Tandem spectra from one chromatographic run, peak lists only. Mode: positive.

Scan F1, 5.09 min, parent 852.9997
380.228  4
382.126  3
398.135  25
399.114  18
560.271  3
706.406  100
707.395  80
708.413  27
709.498  3

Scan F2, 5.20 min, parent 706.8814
380.151  11
381.059  3
398.147  37
399.120  14
400.138  3
560.284  100
560.619  3
561.282  40
562.265  10

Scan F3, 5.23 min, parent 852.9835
380.196  3
398.172  24
399.159  13
560.289  3
704.486  3
705.465  4
706.446  100
707.419  70
708.408  19
709.414  4
850.559  25
850.762  6

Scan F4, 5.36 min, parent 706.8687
366.070  3
380.162  7
381.092  2
398.156  50
399.182  16
400.171  4
559.327  3
560.249  100
561.258  50
562.251  7
587.327  3
616.241  3
621.334  2
632.353  2
675.399  8
676.442  2
704.383  7

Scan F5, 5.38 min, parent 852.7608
380.166  4
381.164  3
398.163  28
399.189  10
418.772  2
561.246  2
705.458  2
706.393  100
707.396  66
707.715  3
708.370  21
721.981  2
741.179  2
762.340  2
765.523  2
788.243  3
789.300  2
791.268  2
821.241  2
833.276  2
834.346  5
835.278  3
850.495  2

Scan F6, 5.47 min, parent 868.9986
324.033  2
325.242  3
380.143  7
381.190  3
382.126  3
396.156  2
414.102  5
697.271  3
706.301  4
722.346  12
722.517  5
723.428  8
781.447  3
808.438  4
822.417  6
823.310  3
823.515  4
836.457  64
837.446  32
838.390  10
839.601  3
849.389  2
850.495  100
851.503  50
852.471  16
853.302  3
853.556  4
866.485  8

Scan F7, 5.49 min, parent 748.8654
327.928  13
367.038  20
380.122  33
381.171  25
398.149  28
408.837  12
423.991  12
426.177  72
427.147  11
560.377  100
561.156  27
561.374  21
573.303  16
588.273  32
589.272  13
590.215  11
593.210  12
602.313  61
679.837  29
688.507  49
689.386  47
689.664  12
690.347  21
700.428  12
716.115  18
730.354  23
732.224  24
739.459  11

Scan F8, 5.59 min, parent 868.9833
252.959  9
269.211  16
372.911  18
380.057  17
407.501  12
467.273  17
472.835  13
476.053  24
497.179  13
669.225  25
683.273  14
694.068  11
722.397  18
739.276  12
770.399  11
805.679  19
819.075  10
822.468  19
831.242  16
832.147  11
836.406  68
836.670  13
837.382  16
849.990  28
850.471  100
851.484  47
852.279  40
855.431  9

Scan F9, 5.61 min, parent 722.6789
204.017  9
204.988  4
271.043  10
379.101  6
380.055  6
396.098  5
397.058  10
413.171  4
414.141  6
462.179  4
525.272  6
558.197  6
565.053  4
574.378  8
576.171  6
576.385  4
579.217  19
580.128  7
586.085  6
634.315  4
680.115  4
690.299  44
690.581  4
691.405  29
704.328  53
704.468  12
705.388  100
706.402  39

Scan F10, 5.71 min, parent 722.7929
222.090  17
230.928  17
252.867  12
279.212  11
281.834  15
347.180  21
372.991  9
378.988  13
379.252  13
380.053  16
397.060  46
398.034  19
415.159  45
445.022  10
559.180  12
561.147  17
576.283  12
577.282  21
640.209  10
685.241  10
690.351  100
691.432  25
703.130  21
704.369  64
705.169  19
705.428  28
705.686  13
706.292  19

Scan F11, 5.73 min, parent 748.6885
364.150  12
379.187  12
393.803  10
398.075  72
399.147  16
405.053  12
415.866  12
426.772  12
427.089  10
504.147  13
512.241  13
513.101  12
527.023  19
530.054  12
550.085  13
560.163  15
576.055  10
601.335  43
602.268  100
602.416  13
603.216  41
645.272  11
654.060  11
683.160  18
684.335  14
688.388  33
702.345  26
729.202  15

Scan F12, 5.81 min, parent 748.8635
366.143  3
380.194  12
381.062  2
398.181  7
399.134  3
542.324  4
602.329  100
603.337  46
604.338  14
688.391  26
689.362  16
690.388  3
704.309  2

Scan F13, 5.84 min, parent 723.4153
213.036  23
238.997  17
251.021  13
251.962  19
269.077  21
271.876  13
278.933  17
280.960  16
377.100  13
379.019  35
380.244  15
395.103  21
396.059  24
397.110  69
398.048  15
413.034  45
415.139  100
416.141  30
575.306  18
577.136  21
647.147  18
678.273  14
690.475  20
703.243  29
703.454  23
704.301  43
705.361  60
706.338  20

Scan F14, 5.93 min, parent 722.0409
212.979  17
214.001  10
235.040  11
237.056  12
249.143  12
251.012  23
252.060  15
253.055  12
265.059  18
279.014  11
295.056  11
377.134  42
378.137  9
378.986  12
395.166  47
396.058  28
397.199  33
413.120  36
415.088  13
558.283  13
575.229  49
576.239  22
577.247  32
674.963  11
703.361  100
704.268  72
704.583  17
705.294  27

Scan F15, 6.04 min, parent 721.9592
213.141  25
239.116  20
250.892  23
259.122  56
261.243  33
296.930  33
305.022  21
377.080  25
379.442  26
397.308  22
398.209  33
402.972  19
413.061  27
414.987  53
460.834  22
485.898  27
525.072  21
564.082  22
577.393  18
616.241  22
654.148  24
676.224  34
690.214  18
703.314  100
704.197  33
704.446  21
704.715  21
705.240  56

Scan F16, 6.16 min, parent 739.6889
253.056  17
254.086  5
271.047  18
337.083  2
395.155  8
411.103  2
413.125  23
413.998  4
431.121  22
432.179  3
575.229  10
576.253  5
577.312  5
578.222  4
579.176  17
580.177  9
593.271  33
593.686  2
594.251  11
663.278  11
664.262  5
721.320  100
722.324  29
723.353  4

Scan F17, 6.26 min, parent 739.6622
253.044  29
253.928  6
271.183  14
313.053  7
395.143  11
395.308  7
398.272  10
413.057  19
414.103  10
430.985  31
491.147  7
559.306  12
577.022  11
577.772  11
578.244  15
579.154  16
593.167  23
593.407  7
593.773  9
594.212  11
609.900  10
620.397  9
663.280  9
694.445  10
720.354  10
720.897  8
721.366  100
722.276  77

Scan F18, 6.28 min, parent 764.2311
236.946  19
302.967  37
307.873  18
319.927  20
382.710  18
398.399  16
436.116  12
439.022  13
485.897  15
490.022  17
529.084  13
564.897  30
618.385  13
698.209  12
699.179  12
706.053  14
711.179  15
727.363  21
732.348  15
733.299  33
735.376  22
744.227  25
745.183  20
745.555  14
746.336  31
747.321  100
747.495  52
762.608  18

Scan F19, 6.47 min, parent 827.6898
354.093  25
370.928  30
380.178  14
414.141  39
415.116  31
420.960  25
447.147  14
497.147  23
501.241  18
510.901  17
513.159  20
515.046  43
558.834  23
610.897  22
670.491  24
700.897  19
715.803  15
730.241  27
737.462  17
768.334  19
782.329  22
782.560  19
790.523  24
808.210  24
809.323  100
810.117  15
810.352  17
811.394  36

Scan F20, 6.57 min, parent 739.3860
253.045  22
254.908  6
270.969  23
393.087  10
395.073  7
408.051  14
411.115  15
412.074  14
413.107  25
431.017  25
431.172  8
432.961  7
542.147  6
556.928  8
574.897  6
575.208  9
578.897  10
579.123  8
591.297  12
593.243  56
594.263  14
663.203  30
664.240  7
702.332  7
704.328  7
719.334  10
721.302  100
722.323  30

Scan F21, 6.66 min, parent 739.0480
253.038  11
271.014  19
395.063  19
403.053  7
411.164  14
412.046  11
413.124  32
413.999  9
415.136  12
430.934  13
432.035  13
523.211  9
573.234  18
575.267  20
576.241  10
579.072  44
591.261  14
593.226  35
594.285  16
663.181  21
663.444  10
680.306  11
719.387  100
720.187  14
720.424  21
721.061  19
721.332  91
722.310  59

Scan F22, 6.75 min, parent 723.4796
209.897  27
230.898  19
252.990  25
280.979  40
288.023  27
347.053  27
353.115  21
379.123  91
381.838  29
383.178  24
397.069  100
398.129  31
407.968  36
415.072  80
416.182  25
526.244  59
549.053  21
577.271  62
591.304  23
606.212  20
622.053  21
665.084  41
687.288  33
704.351  36
704.670  20
705.458  27
706.157  21
707.224  20

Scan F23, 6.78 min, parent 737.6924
270.972  10
286.959  9
292.959  11
348.928  12
363.866  14
395.100  8
411.094  12
427.985  10
439.678  8
442.024  10
469.991  10
576.991  20
586.087  18
593.084  15
598.303  9
609.022  10
622.178  9
633.221  9
700.138  10
702.239  12
703.120  14
706.247  9
717.962  14
718.233  19
719.373  100
720.317  29
721.374  26
731.960  8

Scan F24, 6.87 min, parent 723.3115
237.022  26
246.741  29
281.084  31
348.198  48
351.836  38
353.959  30
377.133  48
378.088  53
395.062  37
410.897  38
438.928  27
452.996  42
506.178  28
563.022  29
577.081  35
581.206  26
623.462  30
638.241  30
663.303  30
676.243  29
686.168  52
690.178  40
703.151  57
703.420  48
704.156  89
704.425  75
705.371  36
706.367  100

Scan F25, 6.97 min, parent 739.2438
251.068  18
253.027  16
269.069  10
271.179  20
273.019  9
281.144  17
379.059  10
395.090  19
396.091  16
412.971  12
429.113  20
430.114  12
430.995  21
528.092  16
542.241  13
566.147  13
579.158  29
593.200  48
663.124  10
663.356  25
664.263  21
701.354  13
703.268  45
719.402  43
721.320  100
721.561  15
722.028  19
722.376  54

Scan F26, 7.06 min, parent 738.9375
280.959  12
313.027  13
313.991  20
355.305  15
411.059  36
411.252  14
412.125  24
429.023  100
429.150  28
430.112  48
431.139  28
457.210  16
482.084  13
577.212  11
591.061  11
591.317  59
592.279  50
604.367  11
623.115  11
664.303  14
699.836  11
703.313  29
704.175  18
719.341  45
720.273  32
720.438  18
721.376  30
721.683  11

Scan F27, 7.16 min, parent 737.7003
249.959  10
272.125  18
326.834  10
377.084  25
393.028  13
410.980  19
411.969  11
415.867  14
429.109  100
430.206  23
431.129  39
441.961  26
493.115  18
553.115  11
555.209  10
593.269  12
616.303  10
649.928  16
675.115  11
679.307  13
688.428  20
700.240  26
701.439  22
718.306  55
719.209  22
719.453  60
720.320  59
721.308  42

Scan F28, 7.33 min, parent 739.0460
251.066  8
269.048  7
277.062  4
359.050  5
377.057  23
393.059  5
394.048  4
395.064  28
396.083  12
411.059  26
412.119  11
413.106  24
427.048  4
429.100  100
430.122  32
431.103  13
557.199  13
591.228  56
592.178  17
593.288  7
685.336  5
703.329  71
704.368  33
719.303  12
720.418  6
721.321  22
721.491  4
722.380  6

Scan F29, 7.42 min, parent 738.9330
250.959  10
294.993  9
377.148  21
385.178  7
393.095  20
395.113  17
411.131  30
413.041  20
425.890  8
429.080  100
430.075  14
432.991  12
434.961  8
541.904  9
557.129  13
560.151  9
564.186  8
566.459  11
591.157  52
592.246  37
685.194  8
703.354  24
704.344  15
706.133  14
719.409  21
720.195  14
720.467  10
721.308  21

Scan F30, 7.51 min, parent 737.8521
204.990  3
268.995  2
314.201  2
357.262  3
369.208  3
375.081  3
376.967  3
379.085  2
381.064  10
393.080  14
395.087  4
411.078  47
412.043  13
429.089  100
430.086  30
431.031  4
552.179  3
573.137  4
580.272  3
591.249  48
592.225  18
592.932  3
633.306  3
657.141  3
689.357  5
718.407  5
719.323  6
720.284  6

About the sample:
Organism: Fungi
Mass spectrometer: amaZon X
Preparation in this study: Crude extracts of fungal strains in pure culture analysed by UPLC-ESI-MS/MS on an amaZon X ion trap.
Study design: Crude extracts of many fungal strains isolated from plant root endosphere were profiled by UPLC-ESI-MS/MS for chemotaxonomy. Each run is a different strain in pure culture.
Sample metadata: setting: root endosphere isolate; method: UPLC-ESI-MS/MS, amaZon X; material: crude extract of pure fungal culture
Title: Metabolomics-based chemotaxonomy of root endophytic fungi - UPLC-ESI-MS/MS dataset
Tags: Endophytes, Fungi
Accession: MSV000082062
